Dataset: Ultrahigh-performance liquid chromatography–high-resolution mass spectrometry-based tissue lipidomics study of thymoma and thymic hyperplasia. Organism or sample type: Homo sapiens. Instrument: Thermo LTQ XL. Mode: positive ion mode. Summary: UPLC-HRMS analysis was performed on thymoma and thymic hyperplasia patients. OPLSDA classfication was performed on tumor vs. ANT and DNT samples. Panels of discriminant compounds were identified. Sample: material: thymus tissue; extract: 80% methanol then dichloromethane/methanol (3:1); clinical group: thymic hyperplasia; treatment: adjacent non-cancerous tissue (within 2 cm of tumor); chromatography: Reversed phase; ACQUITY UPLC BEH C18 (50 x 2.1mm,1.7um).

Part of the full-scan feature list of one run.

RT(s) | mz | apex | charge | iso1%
530 | 718.562 | 4.4e3 | - | -
530 | 811.630 | 3.9e3 | - | -
530 | 786.388 | 3.8e3 | - | -
530 | 299.306 | 3.7e3 | - | -
530 | 172.064 | 3.4e3 | - | -
530 | 198.365 | 3.2e3 | - | -
530 | 142.026 | 3.2e3 | - | -
531 | 714.544 | 6.1e3 | 1 | 57
531 | 429.366 | 3.4e3 | - | -
531 | 786.407 | 3.2e3 | - | -
532 | 786.678 | 1.4e4 | 1 | 45
532 | 384.360 | 1.3e4 | 1 | 32
532 | 786.525 | 1.0e4 | - | -
532 | 786.490 | 6.3e3 | - | -
532 | 719.560 | 5.6e3 | - | -
532 | 384.371 | 5.4e3 | - | -
532 | 352.321 | 3.3e3 | - | -
532 | 825.558 | 3.2e3 | - | -
532 | 627.508 | 3.0e3 | - | -
533 | 728.603 | 7.1e3 | - | -
534 | 540.534 | 2.6e4 | 1 | 29
534 | 809.652 | 1.1e4 | - | -
534 | 429.427 | 8.0e3 | - | -
534 | 966.200 | 5.3e3 | - | -
534 | 577.485 | 4.1e3 | - | -
534 | 413.381 | 3.9e3 | - | -
534 | 573.445 | 3.5e3 | - | -
534 | 328.284 | 3.2e3 | - | -
534 | 618.367 | 3.1e3 | - | -
535 | 790.533 | 7.9e3 | 1 | 58
535 | 423.306 | 7.2e3 | - | -
535 | 380.316 | 4.0e3 | - | -
535 | 429.366 | 3.9e3 | - | -
535 | 384.374 | 3.6e3 | - | -
535 | 339.334 | 3.4e3 | - | -
535 | 760.483 | 3.2e3 | - | -
535 | 884.521 | 3.0e3 | - | -
535 | 181.101 | 2.9e3 | - | -
536 | 790.670 | 5.2e3 | - | -
536 | 740.519 | 4.6e3 | - | -
536 | 636.557 | 3.9e3 | - | -
537 | 658.539 | 1.4e4 | 1 | 45
537 | 769.592 | 4.2e3 | - | -
537 | 121.120 | 3.4e3 | - | -
538 | 429.419 | 1.2e4 | 1 | 30
538 | 686.571 | 3.7e3 | - | -
538 | 760.524 | 3.6e3 | - | -
538 | 627.499 | 3.5e3 | - | -
539 | 550.627 | 4.5e3 | - | -
539 | 676.679 | 3.0e3 | - | -
540 | 429.371 | 4.4e3 | - | -
540 | 768.530 | 3.6e3 | - | -
540 | 577.499 | 3.4e3 | - | -
541 | 314.269 | 3.3e3 | - | -
541 | 286.238 | 3.0e3 | - | -
541 | 133.105 | 2.9e3 | - | -
542 | 198.279 | 1.1e4 | - | -
542 | 787.583 | 7.5e3 | - | -
542 | 256.264 | 3.5e3 | - | -
542 | 432.414 | 3.4e3 | - | -
542 | 232.049 | 3.0e3 | - | -
543 | 796.620 | 1.1e4 | - | -
543 | 283.283 | 4.6e3 | - | -
543 | 100.075 | 3.5e3 | - | -
544 | 104.070 | 1.0e4 | - | -
544 | 200.151 | 8.1e3 | - | -
544 | 780.633 | 5.9e3 | - | -
544 | 903.575 | 3.3e3 | - | -
545 | 733.621 | 1.5e4 | 1 | 47
545 | 429.395 | 1.4e4 | - | -
545 | 612.181 | 3.9e3 | - | -
545 | 760.541 | 3.8e3 | - | -
546 | 200.153 | 6.6e3 | - | -
546 | 800.601 | 4.3e3 | - | -
546 | 796.633 | 4.1e3 | - | -
547 | 338.326 | 5.9e3 | - | -
547 | 385.341 | 5.2e3 | - | -
547 | 178.037 | 3.8e3 | - | -
549 | 385.338 | 3.7e3 | - | -
550 | 284.295 | 3.5e3 | - | -
550 | 171.067 | 3.2e3 | - | -
551 | 338.329 | 6.6e3 | - | -
551 | 768.589 | 4.5e3 | - | -
551 | 191.086 | 3.5e3 | - | -
551 | 328.285 | 3.3e3 | - | -
552 | 409.018 | 3.1e3 | - | -
553 | 256.176 | 3.8e3 | - | -
553 | 274.018 | 3.4e3 | - | -
553 | 822.635 | 3.1e3 | 1 | 81
554 | 720.551 | 3.6e3 | - | -
555 | 786.555 | 6.4e3 | - | -
555 | 429.375 | 4.8e3 | - | -
555 | 786.700 | 4.2e3 | - | -
555 | 102.130 | 4.1e3 | - | -
555 | 231.971 | 3.9e3 | - | -
555 | 384.382 | 3.0e3 | - | -
556 | 172.133 | 4.8e3 | - | -
557 | 200.148 | 8.0e3 | - | -
557 | 552.533 | 6.3e3 | 1 | 34
557 | 787.632 | 5.4e3 | - | -
